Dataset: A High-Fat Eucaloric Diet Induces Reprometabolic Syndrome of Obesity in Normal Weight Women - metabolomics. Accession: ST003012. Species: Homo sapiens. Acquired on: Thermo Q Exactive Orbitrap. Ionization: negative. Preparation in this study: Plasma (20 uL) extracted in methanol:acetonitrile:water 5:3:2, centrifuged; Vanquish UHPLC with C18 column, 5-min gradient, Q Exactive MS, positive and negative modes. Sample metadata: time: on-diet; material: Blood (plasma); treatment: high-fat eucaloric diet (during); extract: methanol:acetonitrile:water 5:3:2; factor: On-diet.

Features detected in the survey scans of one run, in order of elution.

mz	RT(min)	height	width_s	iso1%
276.943	1.40	1.8e4	4	-
246.898	1.40	1.5e4	2	-
142.948	1.40	1.5e4	4	-
310.936	1.40	1.5e4	2	-
164.971	1.40	1.3e4	4	-
190.954	1.41	3.1e5	3	-
256.927	1.41	9.4e4	3	-
168.972	1.41	5.4e4	4	-
206.897	1.41	5.1e4	3	-
163.967	1.41	4.6e4	5	-
296.920	1.41	3.6e4	3	-
144.974	1.41	3.5e4	4	-
208.921	1.41	3.3e4	3	-
224.942	1.41	2.6e4	3	-
308.933	1.41	2.3e4	4	-
186.929	1.41	1.7e4	4	-
322.949	1.41	1.6e4	4	-
124.982	1.41	1.4e4	3	-
185.949	1.41	1.3e4	2	-
258.943	1.42	1.8e5	3	-
230.955	1.42	9.3e4	4	-
324.915	1.42	7.1e4	3	-
338.930	1.42	1.9e4	3	-
276.909	1.42	1.5e4	3	-
286.938	1.43	3.7e5	4	5
326.930	1.43	1.6e5	3	-
394.918	1.43	1.0e5	2	-
392.902	1.43	5.3e4	2	-
272.958	1.43	4.4e4	4	-
252.938	1.43	3.6e4	4	-
274.886	1.43	2.8e4	3	-
398.903	1.43	2.7e4	3	-
330.915	1.43	2.7e4	3	-
320.925	1.43	1.8e4	2	-
364.907	1.43	1.7e4	2	-
474.906	1.43	1.7e4	2	-
342.873	1.43	1.6e4	3	-
406.918	1.43	1.5e4	3	-
170.943	1.43	1.3e4	3	-
166.011	1.43	1.3e4	2	-
376.921	1.43	1.3e4	2	-
344.931	1.43	1.2e4	3	-
288.953	1.44	3.7e5	4	5
220.965	1.44	3.4e5	4	-
354.925	1.44	2.9e5	3	7
232.965	1.44	2.0e5	5	-
300.953	1.44	1.8e5	4	7
422.913	1.44	1.6e5	4	-
356.941	1.44	1.6e5	4	-
102.955	1.44	1.2e5	5	-
128.979	1.44	1.2e5	4	-
462.905	1.44	8.2e4	3	-
244.971	1.44	6.0e4	5	-
340.946	1.44	5.8e4	4	-
184.915	1.44	4.3e4	5	-
528.877	1.44	3.8e4	3	-
460.890	1.44	3.8e4	3	-
126.995	1.44	3.6e4	2	-
104.952	1.44	3.6e4	5	-
129.975	1.44	3.3e4	4	-
157.011	1.44	3.1e4	19	-
298.943	1.44	2.4e4	6	-
266.953	1.44	2.0e4	4	-
278.924	1.44	2.0e4	2	-
140.979	1.44	1.9e4	5	-
466.891	1.44	1.9e4	2	-
199.069	1.44	1.7e4	5	-
93.990	1.44	1.5e4	4	-
155.990	1.44	1.3e4	3	-
344.896	1.44	1.3e4	2	-
534.877	1.44	1.3e4	4	-
166.993	1.44	3.2e5	15	4
490.900	1.44	1.3e5	3	-
530.893	1.44	5.2e4	3	-
229.019	1.44	4.0e4	2	-
306.919	1.44	1.4e4	2	-
302.969	1.45	3.6e5	4	6
234.981	1.45	2.3e5	5	-
370.956	1.45	1.8e5	3	-
436.928	1.45	1.7e5	3	-
504.916	1.45	1.4e5	3	-
438.944	1.45	9.5e4	3	-
558.888	1.45	8.2e4	3	-
424.929	1.45	8.0e4	4	-
452.923	1.45	6.7e4	3	-
408.933	1.45	5.5e4	4	-
476.921	1.45	5.1e4	4	-
171.001	1.45	4.9e4	12	-
598.880	1.45	4.3e4	2	-
596.865	1.45	4.3e4	3	-
520.910	1.45	3.8e4	3	-
258.987	1.45	3.4e4	8	-
588.898	1.45	2.9e4	3	-
610.880	1.45	2.9e4	3	-
312.959	1.45	2.9e4	6	-
664.852	1.45	2.3e4	2	-
542.893	1.45	2.3e4	2	-
492.917	1.45	2.2e4	2	-
568.869	1.45	2.1e4	2	-
366.931	1.45	1.6e4	3	-
412.919	1.45	1.5e4	2	-
316.948	1.46	3.6e5	5	6
368.941	1.46	1.9e5	4	-
384.936	1.46	1.4e5	4	-
572.903	1.46	9.5e4	3	-
640.891	1.46	8.7e4	3	-
314.969	1.46	7.5e4	5	-
626.876	1.46	4.9e4	3	-
612.896	1.46	4.6e4	3	-
544.908	1.46	4.5e4	3	-
694.863	1.46	3.2e4	2	-
680.882	1.46	2.6e4	3	-
506.932	1.46	2.3e4	3	-
666.866	1.46	1.9e4	2	-
746.857	1.46	1.8e4	2	-
394.962	1.46	1.7e4	7	-
316.985	1.46	2.9e5	6	7
248.997	1.46	2.2e5	13	-
382.956	1.46	1.4e5	6	-
384.972	1.46	1.3e5	6	-
518.931	1.46	1.3e5	4	-
466.939	1.46	1.3e5	5	10
450.944	1.46	1.3e5	5	-
452.960	1.46	8.7e4	3	-
654.907	1.46	7.6e4	3	-
534.926	1.46	7.3e4	3	-
466.975	1.46	7.3e4	5	-
616.930	1.46	5.7e4	4	-
708.878	1.46	4.0e4	3	-
602.914	1.46	3.6e4	4	-
490.936	1.46	2.9e4	4	-
790.882	1.46	2.6e4	2	-
422.949	1.46	2.6e4	4	-
698.934	1.46	2.5e4	3	-
534.963	1.46	2.5e4	3	-
678.868	1.46	2.5e4	2	-
558.923	1.46	2.4e4	4	-
520.948	1.46	2.1e4	4	-
572.939	1.46	2.0e4	3	-
380.946	1.46	1.9e4	5	-
694.897	1.46	1.8e4	2	-
158.006	1.46	1.8e4	5	-
692.883	1.46	1.6e4	2	-
398.951	1.47	2.3e5	6	9
586.919	1.47	8.0e4	4	-
600.935	1.47	7.7e4	5	-
668.922	1.47	6.2e4	4	-
246.981	1.47	5.5e4	8	-
722.894	1.47	4.2e4	4	-
804.897	1.47	3.1e4	3	-
326.975	1.47	3.0e4	13	-
776.868	1.47	2.6e4	2	-
626.911	1.47	2.3e4	3	-
448.934	1.47	2.0e4	4	-
354.961	1.47	1.9e4	5	-
332.922	1.47	1.6e4	4	-
684.918	1.47	1.9e4	3	-
318.943	1.47	1.5e4	4	-
464.959	1.48	9.2e4	7	-
328.985	1.48	2.9e4	8	-
112.990	1.48	2.2e4	8	-
250.000	1.48	1.9e4	3	-
331.000	1.49	2.9e5	9	8
480.954	1.49	2.1e5	7	11
398.988	1.49	1.4e5	7	-
532.947	1.49	1.1e5	5	-
548.942	1.49	1.0e5	5	-
764.941	1.49	4.7e4	6	-
736.910	1.49	4.5e4	4	-
900.915	1.49	2.1e4	2	-
544.952	1.49	1.9e4	2	-
626.956	1.49	1.9e4	2	-
645.963	1.49	1.8e4	4	-
135.055	1.49	1.8e4	3	-
121.051	1.49	1.7e4	2	-
149.060	1.49	1.7e4	2	-
562.957	1.50	1.5e5	7	-
396.972	1.50	8.3e4	9	-
614.950	1.50	7.9e4	6	-
480.991	1.50	7.6e4	6	-
630.946	1.50	7.6e4	5	-
682.938	1.50	6.4e4	5	-
726.967	1.50	4.8e4	5	-
750.926	1.50	4.6e4	4	-
832.929	1.50	3.6e4	3	-
818.914	1.50	3.4e4	3	-
846.943	1.50	2.9e4	6	-
462.950	1.50	2.2e4	6	-
400.946	1.50	1.9e4	4	-
914.932	1.50	1.8e4	3	-
413.003	1.50	1.2e5	9	-
546.963	1.50	9.4e4	6	-
495.007	1.50	5.9e4	8	-
696.954	1.50	5.7e4	6	-
112.980	1.50	4.9e4	10	-
712.951	1.50	3.8e4	5	-
548.978	1.50	2.0e4	4	-
534.905	1.50	1.7e4	4	-
154.996	1.50	1.6e4	6	-
412.967	1.51	4.0e5	10	10
494.970	1.51	3.2e5	9	12
644.962	1.51	1.0e5	6	-
740.982	1.51	7.8e4	5	26
427.019	1.51	7.5e4	8	-
140.970	1.51	4.8e4	3	-
577.977	1.51	4.0e4	5	-
860.960	1.51	3.5e4	6	-
562.993	1.51	2.1e4	3	-
118.968	1.51	1.5e4	8	-
628.966	1.52	7.3e4	5	-
478.975	1.52	6.9e4	8	-
710.969	1.52	5.6e4	4	-
410.988	1.52	5.1e4	9	-
778.956	1.52	4.6e4	5	-
659.980	1.52	3.5e4	6	-
126.961	1.52	3.1e4	4	-
346.984	1.52	2.6e4	9	-
408.978	1.52	2.5e4	10	-
143.022	1.52	2.5e4	6	-
346.019	1.52	2.0e4	4	-
112.979	1.52	2.0e4	7	-
928.947	1.52	1.9e4	3	-
724.984	1.53	3.3e4	6	-
808.968	1.53	2.7e4	3	-
590.989	1.53	3.9e5	7	15
263.013	1.53	2.6e5	11	8
345.016	1.53	2.1e5	9	-
141.008	1.53	7.9e4	3	-
263.980	1.53	7.1e4	13	-
560.978	1.53	6.6e4	6	-
642.982	1.53	4.9e4	7	-
141.006	1.53	4.3e4	11	-
574.994	1.53	3.2e4	6	-
471.034	1.53	2.5e4	6	-
264.981	1.53	2.3e4	9	-
558.968	1.53	2.0e4	5	-
564.916	1.53	1.9e4	2	-
65.666	1.53	1.8e4	4	-
167.056	1.53	1.3e4	3	-
605.005	1.54	4.1e5	7	20
619.020	1.54	3.4e5	6	19
551.033	1.54	3.3e5	6	-
292.011	1.54	3.1e5	9	24
672.993	1.54	2.4e5	6	16
576.973	1.54	2.2e5	8	-
687.008	1.54	2.2e5	7	19
141.010	1.54	2.0e5	5	-
658.977	1.54	1.8e5	7	-
701.024	1.54	1.4e5	6	25
633.036	1.54	1.3e5	6	-
754.996	1.54	8.7e4	5	21
769.011	1.54	7.0e4	6	24
783.027	1.54	6.1e4	5	-
141.061	1.54	5.4e4	9	-
490.981	1.54	4.3e4	5	-
492.991	1.54	4.2e4	7	-
792.973	1.54	3.9e4	5	-
476.965	1.54	3.7e4	5	-
836.998	1.54	3.5e4	6	-
290.991	1.54	2.6e4	7	-
874.975	1.54	2.3e4	3	-
806.988	1.54	2.3e4	5	-
865.030	1.54	1.8e4	3	-
140.034	1.54	1.7e4	2	-
149.034	1.54	1.7e4	5	-
616.908	1.54	1.6e4	4	-
84.021	1.54	1.5e4	2	-
263.972	1.54	1.5e4	3	-
100.998	1.55	2.0e5	2	-
822.984	1.55	3.7e4	5	-
572.984	1.55	2.3e4	5	-
67.224	1.55	1.8e4	5	-
68.781	1.55	1.4e4	4	-
851.014	1.55	2.6e4	4	-
698.911	1.55	1.9e4	3	-
470.033	1.56	1.0e5	7	-
127.995	1.56	1.9e5	10	-
210.007	1.56	1.8e5	10	-
113.980	1.56	1.3e5	12	-
124.000	1.56	8.4e4	9	-
715.039	1.56	6.3e4	6	-
211.008	1.56	4.8e4	7	-
109.985	1.56	4.8e4	13	-
159.040	1.56	1.5e4	6	-
784.985	1.57	6.1e4	6	-
644.938	1.57	3.5e4	5	-
838.957	1.57	3.0e4	8	-
634.039	1.57	2.6e4	6	-
504.996	1.57	1.9e4	6	-
375.015	1.58	5.7e4	7	-
185.017	1.58	5.2e4	7	-
622.978	1.58	3.0e4	5	-
637.955	1.58	2.6e4	5	-
82.002	1.58	6.5e4	10	-
376.966	1.58	6.4e4	6	-
552.037	1.58	5.9e4	7	-
113.992	1.58	5.3e4	8	-
116.971	1.58	3.9e4	16	-
67.986	1.58	3.4e4	12	-
292.003	1.58	2.8e4	9	-
182.012	1.58	2.7e4	10	-
866.988	1.58	2.7e4	4	-
552.991	1.59	4.2e5	6	18
524.960	1.59	3.0e5	7	-
634.994	1.59	2.6e5	6	19
567.007	1.59	2.1e5	6	22
702.982	1.59	1.9e5	6	20
688.966	1.59	1.4e5	7	33
716.997	1.59	1.3e5	5	19
770.970	1.59	6.6e4	6	-
660.936	1.59	5.1e4	8	-
756.955	1.59	4.8e4	8	36
458.969	1.59	4.5e4	5	-
799.001	1.59	4.3e4	6	-
526.957	1.59	3.4e4	6	-
742.938	1.59	3.3e4	9	-
852.973	1.59	3.3e4	5	-
630.924	1.59	3.1e4	7	-
506.954	1.59	2.2e4	5	-
485.004	1.59	3.8e5	5	12
620.979	1.59	3.2e5	6	17
606.963	1.59	2.4e5	7	18
592.947	1.59	1.6e5	7	12
649.010	1.59	1.2e5	6	19
674.951	1.59	9.6e4	7	33
389.989	1.59	8.7e4	6	-
322.001	1.59	8.1e4	5	-
732.972	1.59	6.2e4	5	-
731.013	1.59	5.0e4	5	-
227.101	1.59	4.6e4	16	-
800.959	1.59	4.3e4	5	-
772.929	1.59	3.8e4	5	-
562.936	1.59	3.7e4	7	-
510.980	1.59	3.2e4	3	-
340.990	1.59	3.1e4	10	-
638.952	1.59	2.9e4	3	-
450.944	1.59	2.6e4	4	-
808.946	1.59	2.6e4	2	-
726.942	1.59	2.5e4	5	-
616.908	1.59	2.4e4	3	-
651.971	1.59	2.3e4	3	-
862.918	1.59	2.3e4	6	-
712.927	1.59	2.1e4	6	-
155.032	1.59	2.0e4	7	-
718.956	1.60	9.0e4	5	-
576.952	1.60	3.9e4	5	-
876.933	1.60	2.6e4	5	-
422.993	1.60	1.7e4	3	-
554.990	1.61	3.5e4	7	-
814.975	1.61	2.2e4	3	-
215.010	1.61	1.9e4	9	-
746.987	1.61	2.5e4	2	-
442.957	1.62	3.3e5	7	10
486.962	1.62	2.2e5	5	-
568.965	1.62	1.9e5	5	12
636.953	1.62	1.5e5	5	-
510.944	1.62	1.5e5	9	-
704.940	1.62	1.2e5	4	-
500.978	1.62	1.2e5	4	-
650.968	1.62	1.1e5	4	-
582.981	1.62	7.8e4	5	-
690.925	1.62	6.9e4	4	-
664.984	1.62	5.6e4	4	-
322.995	1.62	5.4e4	6	-
786.945	1.62	5.4e4	5	-
457.976	1.62	5.3e4	7	-
540.974	1.62	4.5e4	6	-
404.998	1.62	4.5e4	5	-
406.957	1.62	4.4e4	4	-
488.960	1.62	3.4e4	4	-
816.933	1.62	2.9e4	1	-
494.950	1.62	2.9e4	9	-
758.912	1.62	2.7e4	4	-
598.954	1.62	2.7e4	3	-
420.973	1.62	2.6e4	4	-
608.962	1.62	2.4e4	7	-
646.897	1.62	2.2e4	4	-
554.949	1.62	1.9e5	5	17
418.975	1.62	1.6e5	5	-
428.941	1.62	1.5e5	6	-
100.998	1.62	1.5e5	1	-
622.937	1.62	1.3e5	5	-
390.982	1.62	6.1e4	6	-
414.962	1.62	6.0e4	4	-
652.927	1.62	5.8e4	3	-
428.976	1.62	5.5e4	7	-
141.029	1.62	4.5e4	5	-
525.963	1.62	4.5e4	7	-
666.942	1.62	4.3e4	4	-
141.033	1.62	4.1e4	8	-
548.921	1.62	3.4e4	8	-
140.998	1.62	3.1e4	4	-
141.002	1.62	2.7e4	9	-
748.945	1.62	2.6e4	2	-
592.926	1.62	2.4e4	2	-
496.965	1.62	2.4e4	5	-
126.985	1.62	2.1e4	3	-
646.920	1.62	2.0e4	2	-
652.967	1.62	2.0e4	4	-
143.022	1.62	1.8e4	2	-
